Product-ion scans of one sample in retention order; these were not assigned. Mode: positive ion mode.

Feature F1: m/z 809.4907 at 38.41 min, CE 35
492.283 (0.08)
551.365 (0.14)
553.401 (0.36)
566.572 (0.07)
635.441 (0.12)
646.286 (0.39)
647.386 (0.23)
662.546 (0.09)
664.680 (0.12)
668.204 (0.09)
678.986 (0.23)
680.318 (0.18)
681.580 (0.13)
697.629 (0.14)
707.024 (0.07)
709.706 (0.11)
720.659 (0.08)
721.448 (0.11)
722.426 (0.07)
736.270 (0.25)
774.863 (0.19)
780.415 (1.00)
781.394 (0.56)
786.762 (0.12)
787.718 (0.10)
790.360 (0.29)
791.403 (0.59)
792.300 (0.22)

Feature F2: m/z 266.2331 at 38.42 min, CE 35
166.131 (0.08)
166.983 (0.06)
174.066 (0.08)
202.055 (0.60)
222.934 (0.05)
237.980 (1.00)
248.153 (0.07)
249.107 (0.31)

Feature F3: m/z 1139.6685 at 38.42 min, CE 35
1010.458 (0.04)
1081.509 (1.00)
1082.600 (0.05)
1121.536 (0.37)

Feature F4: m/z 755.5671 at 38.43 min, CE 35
245.093 (0.26)
253.168 (0.12)
270.130 (0.14)
374.869 (0.08)
465.444 (0.15)
485.292 (0.12)
495.302 (0.25)
578.106 (0.22)
593.230 (0.47)
605.914 (0.23)
617.774 (0.11)
631.179 (0.53)
639.571 (0.10)
681.300 (0.14)
683.050 (0.22)
686.234 (0.06)
705.494 (0.17)
720.457 (0.10)
728.371 (0.09)
737.361 (1.00)
738.387 (0.26)

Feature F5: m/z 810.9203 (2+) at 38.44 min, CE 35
666.000 (0.29)
680.130 (0.93)
722.692 (0.28)
727.283 (0.04)
728.128 (0.08)
736.299 (1.00)
736.967 (0.85)
788.117 (0.35)
788.964 (0.05)
793.137 (0.15)
794.028 (0.06)
801.589 (0.04)
994.403 (0.05)
1065.479 (0.13)
1164.535 (0.30)
1165.521 (0.16)
1221.491 (0.12)
1222.566 (0.08)

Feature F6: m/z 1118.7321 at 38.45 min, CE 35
367.232 (0.21)
434.140 (0.33)
609.151 (0.21)
790.892 (0.53)
794.229 (0.92)
946.489 (0.36)
989.541 (1.00)
1074.477 (0.88)

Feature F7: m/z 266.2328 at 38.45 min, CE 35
165.899 (0.08)
167.060 (0.05)
174.101 (0.08)
201.996 (0.60)
237.948 (1.00)
249.070 (0.34)

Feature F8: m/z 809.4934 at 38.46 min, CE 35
268.240 (0.07)
396.217 (0.05)
474.357 (0.08)
483.213 (0.06)
527.736 (0.05)
538.667 (0.08)
552.458 (0.08)
553.572 (0.33)
597.115 (0.07)
646.801 (0.22)
647.793 (0.07)
664.628 (0.08)
678.882 (0.24)
680.258 (0.40)
698.521 (0.06)
706.726 (0.07)
722.549 (0.08)
727.404 (0.09)
735.475 (0.10)
736.470 (0.40)
747.804 (0.16)
763.644 (0.12)
764.873 (0.07)
780.348 (1.00)
781.331 (0.51)
785.753 (0.08)
790.972 (0.46)
792.278 (0.13)

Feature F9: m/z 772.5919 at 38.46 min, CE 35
361.847 (0.29)
442.065 (0.19)
450.304 (0.21)
471.061 (0.14)
478.060 (0.35)
478.696 (0.24)
496.450 (0.44)
502.276 (0.52)
510.303 (0.46)
516.396 (0.39)
523.583 (0.18)
541.429 (0.34)
543.674 (0.16)
547.409 (0.36)
559.317 (0.24)
578.525 (0.24)
583.147 (0.17)
589.408 (0.68)
603.389 (0.17)
617.926 (0.17)
631.456 (0.45)
654.623 (0.29)
665.042 (0.40)
702.014 (0.24)
712.405 (0.31)
719.263 (0.17)
722.936 (0.29)
754.397 (1.00)

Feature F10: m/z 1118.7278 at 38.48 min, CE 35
397.429 (0.30)
455.243 (0.11)
521.429 (0.26)
677.071 (0.32)
809.320 (0.11)
826.616 (1.00)
920.399 (0.11)
956.467 (0.47)
1020.794 (0.32)
1100.526 (0.15)

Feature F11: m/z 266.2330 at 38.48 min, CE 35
166.099 (0.15)
167.134 (0.08)
174.007 (0.07)
175.002 (0.05)
201.993 (0.78)
222.979 (0.04)
237.947 (1.00)
248.941 (0.60)

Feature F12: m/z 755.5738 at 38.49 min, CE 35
282.221 (0.04)
285.096 (0.16)
336.208 (0.13)
365.309 (0.08)
441.104 (0.06)
472.400 (0.06)
500.427 (0.13)
515.069 (0.09)
516.618 (0.17)
552.781 (0.12)
609.287 (0.23)
612.161 (0.28)
684.609 (0.24)
737.430 (1.00)

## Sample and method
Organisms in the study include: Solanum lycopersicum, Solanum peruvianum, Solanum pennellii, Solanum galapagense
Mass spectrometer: LTQ-FT (Thermo Fisher Scientific)
Sample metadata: tissue: fruit; organism: Solanum pennellii; cultivar: LA0716
Title: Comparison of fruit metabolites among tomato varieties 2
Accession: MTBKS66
